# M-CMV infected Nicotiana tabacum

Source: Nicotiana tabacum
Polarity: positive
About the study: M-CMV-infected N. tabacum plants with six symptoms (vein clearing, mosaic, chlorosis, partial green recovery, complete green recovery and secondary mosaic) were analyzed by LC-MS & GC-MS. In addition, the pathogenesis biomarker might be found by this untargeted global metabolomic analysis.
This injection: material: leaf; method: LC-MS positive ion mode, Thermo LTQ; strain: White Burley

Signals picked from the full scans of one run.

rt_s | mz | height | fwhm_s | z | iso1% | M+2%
372 | 925.8 | 3.0e4 | 8 | - | - | -
372 | 844.8 | 2.4e4 | 10 | - | - | -
372 | 684.4 | 2.1e4 | 8 | 1 | 59 | -
372 | 924.8 | 1.8e4 | 9 | - | - | -
372 | 923.8 | 1.8e4 | 8 | - | - | -
372 | 763.7 | 1.6e4 | 6 | - | - | -
372 | 388.2 | 1.6e4 | 6 | - | - | -
372 | 948.8 | 1.5e4 | 7 | - | - | -
372 | 819.7 | 1.4e4 | 8 | - | - | -
372 | 730.4 | 1.3e4 | 5 | - | - | -
373 | 926.7 | 5.1e4 | 4 | 1 | 93 | -
373 | 917.6 | 2.1e4 | 7 | - | - | -
373 | 667.9 | 1.9e4 | 5 | - | - | -
373 | 639.7 | 1.7e4 | 6 | - | - | -
373 | 728.5 | 1.7e4 | 6 | - | - | -
373 | 626.4 | 5.3e4 | 4 | 1 | 65 | -
373 | 876.7 | 2.8e4 | 9 | - | - | -
373 | 937.7 | 2.7e4 | 10 | - | - | -
373 | 842.7 | 2.7e4 | 7 | - | - | -
373 | 860.6 | 1.8e4 | 11 | - | - | -
373 | 833.1 | 1.8e4 | 4 | - | - | -
373 | 896.7 | 1.5e4 | 8 | - | - | -
374 | 909.8 | 4.5e4 | 9 | - | - | -
374 | 409.3 | 3.6e4 | 2 | - | - | -
374 | 671.1 | 3.0e4 | 3 | - | - | -
374 | 863.4 | 2.8e4 | 8 | 1 | 37 | -
374 | 980.6 | 2.5e4 | 5 | - | - | -
374 | 599.7 | 2.2e4 | 4 | - | - | -
374 | 462.0 | 1.8e4 | 2 | - | - | -
374 | 938.4 | 1.7e4 | 5 | - | - | -
374 | 729.6 | 1.6e4 | 6 | - | - | -
374 | 239.4 | 1.5e4 | 5 | - | - | -
374 | 429.6 | 1.4e4 | 2 | - | - | -
374 | 974.7 | 1.4e4 | 6 | - | - | -
374 | 742.3 | 6.5e4 | 3 | 1 | 45 | -
374 | 903.3 | 4.4e4 | 4 | - | - | -
374 | 881.3 | 4.3e4 | 8 | - | - | -
374 | 840.7 | 2.3e4 | 4 | - | - | -
374 | 654.6 | 2.3e4 | 4 | - | - | -
374 | 847.6 | 2.1e4 | 9 | - | - | -
